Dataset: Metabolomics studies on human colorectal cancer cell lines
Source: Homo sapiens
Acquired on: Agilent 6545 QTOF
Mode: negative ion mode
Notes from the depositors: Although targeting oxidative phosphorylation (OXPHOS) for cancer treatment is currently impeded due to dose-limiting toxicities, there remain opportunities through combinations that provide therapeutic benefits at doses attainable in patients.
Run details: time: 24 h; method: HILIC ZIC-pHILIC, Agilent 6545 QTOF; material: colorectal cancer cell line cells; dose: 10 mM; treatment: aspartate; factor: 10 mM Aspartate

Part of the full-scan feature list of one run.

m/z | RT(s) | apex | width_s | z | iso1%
234.941 | 1348 | 3.4e3 | 13 | - | -
418.100 | 1348 | 2.2e3 | 18 | - | -
494.994 | 1348 | 2.0e3 | 11 | - | -
581.957 | 1349 | 2.3e3 | 61 | - | -
270.938 | 1350 | 2.8e3 | 20 | - | -
331.001 | 1350 | 2.1e3 | 83 | - | -
417.095 | 1351 | 7.7e3 | 16 | - | -
257.925 | 1352 | 2.4e3 | 11 | - | -
66.011 | 1352 | 2.0e3 | 30 | - | -
242.980 | 1353 | 2.2e3 | 95 | - | -
418.097 | 1353 | 2.2e3 | 5 | - | -
132.937 | 1354 | 2.0e3 | 93 | - | -
138.986 | 1354 | 5.5e3 | 77 | - | -
80.996 | 1354 | 2.5e3 | 3 | - | -
287.953 | 1356 | 3.3e3 | 85 | - | -
283.266 | 1356 | 2.2e3 | 11 | - | -
191.036 | 1356 | 2.0e3 | 21 | - | -
352.097 | 1357 | 6.0e3 | 5 | 1 | 25
560.899 | 1357 | 2.0e3 | 11 | - | -
258.940 | 1358 | 4.6e3 | 43 | - | -
239.158 | 1358 | 2.8e3 | 18 | - | -
394.998 | 1358 | 2.3e3 | 41 | - | -
176.895 | 1358 | 2.4e3 | 23 | - | -
281.107 | 1358 | 2.2e3 | 39 | - | -
233.924 | 1359 | 8.8e3 | 133 | - | -
120.053 | 1360 | 5.1e3 | 14 | - | -
366.926 | 1360 | 2.8e3 | 100 | - | -
100.947 | 1360 | 2.2e3 | 118 | - | -
155.962 | 1361 | 7.2e3 | 131 | - | -
444.995 | 1361 | 2.3e3 | 10 | - | -
174.971 | 1362 | 7.9e3 | 9 | - | -
78.977 | 1362 | 3.0e3 | 68 | - | -
293.911 | 1362 | 2.2e3 | 21 | - | -
96.990 | 1364 | 5.1e3 | 7 | - | -
350.869 | 1364 | 2.1e3 | 45 | - | -
311.168 | 1364 | 2.3e3 | 64 | - | -
188.955 | 1364 | 2.1e3 | 44 | - | -
257.924 | 1366 | 2.5e3 | 10 | - | -
115.934 | 1367 | 3.1e3 | 157 | - | -
288.949 | 1368 | 9.7e3 | 123 | - | -
352.097 | 1368 | 5.6e3 | 5 | - | -
137.936 | 1368 | 3.6e3 | 74 | - | -
313.951 | 1368 | 3.6e3 | 41 | - | -
336.919 | 1368 | 2.4e3 | 13 | - | -
394.997 | 1368 | 2.1e3 | 10 | - | -
156.947 | 1369 | 8.8e3 | 67 | - | -
176.912 | 1369 | 2.2e3 | 11 | - | -
259.921 | 1371 | 2.2e3 | 49 | - | -
353.079 | 1372 | 3.4e3 | 97 | - | -
189.032 | 1372 | 3.0e3 | 80 | - | -
603.987 | 1373 | 2.5e3 | 38 | - | -
234.924 | 1373 | 6.7e3 | 85 | - | -
310.876 | 1373 | 2.7e3 | 116 | - | -
435.083 | 1374 | 3.8e3 | 47 | - | -
144.061 | 1374 | 2.4e3 | 131 | - | -
156.959 | 1375 | 5.2e3 | 18 | - | -
188.035 | 1375 | 4.5e3 | 97 | - | -
197.975 | 1375 | 2.1e3 | 99 | - | -
139.014 | 1375 | 2.1e3 | 36 | - | -
144.045 | 1376 | 3.8e3 | 131 | - | -
88.988 | 1376 | 3.7e3 | 89 | - | -
391.907 | 1376 | 3.2e3 | 83 | - | -
96.980 | 1377 | 6.9e3 | 14 | - | -
210.972 | 1377 | 4.2e3 | 143 | - | -
257.927 | 1377 | 2.5e3 | 6 | - | -
394.998 | 1377 | 2.4e3 | 38 | - | -
435.104 | 1377 | 2.0e3 | 10 | - | -
325.183 | 1377 | 2.0e3 | 81 | - | -
188.956 | 1378 | 2.6e3 | 17 | - | -
956.971 | 1380 | 2.0e3 | 350 | - | -
326.031 | 1381 | 2.9e3 | 49 | - | -
418.100 | 1381 | 2.3e3 | 11 | - | -
311.901 | 1381 | 2.3e3 | 81 | - | -
263.097 | 1381 | 1.9e3 | 43 | - | -
313.930 | 1381 | 7.7e3 | 109 | - | -
238.978 | 1381 | 3.3e3 | 222 | - | -
239.158 | 1381 | 2.3e3 | 15 | - | -
210.990 | 1382 | 2.6e3 | 109 | - | -
267.160 | 1383 | 2.0e3 | 39 | - | -
313.952 | 1384 | 3.8e3 | 16 | - | -
288.969 | 1385 | 5.5e3 | 121 | - | -
294.899 | 1385 | 3.4e3 | 76 | - | -
165.018 | 1385 | 2.5e3 | 46 | - | -
289.950 | 1387 | 2.0e3 | 83 | - | -
350.868 | 1387 | 2.1e3 | 25 | - | -
233.942 | 1388 | 5.2e3 | 116 | - | -
293.911 | 1388 | 2.4e3 | 61 | - | -
197.975 | 1388 | 2.1e3 | 20 | - | -
115.921 | 1389 | 5.9e3 | 190 | - | -
214.914 | 1389 | 3.6e3 | 132 | - | -
132.923 | 1389 | 3.0e3 | 160 | - | -
156.946 | 1389 | 8.2e3 | 16 | - | -
122.968 | 1389 | 5.5e3 | 131 | - | -
272.903 | 1390 | 3.1e3 | 28 | - | -
199.954 | 1390 | 2.0e3 | 128 | - | -
257.925 | 1391 | 3.0e3 | 27 | - | -
255.234 | 1392 | 2.1e3 | 15 | - | -
95.993 | 1394 | 6.1e3 | 218 | - | -
370.868 | 1394 | 3.1e3 | 95 | - | -
292.911 | 1396 | 8.2e3 | 101 | - | -
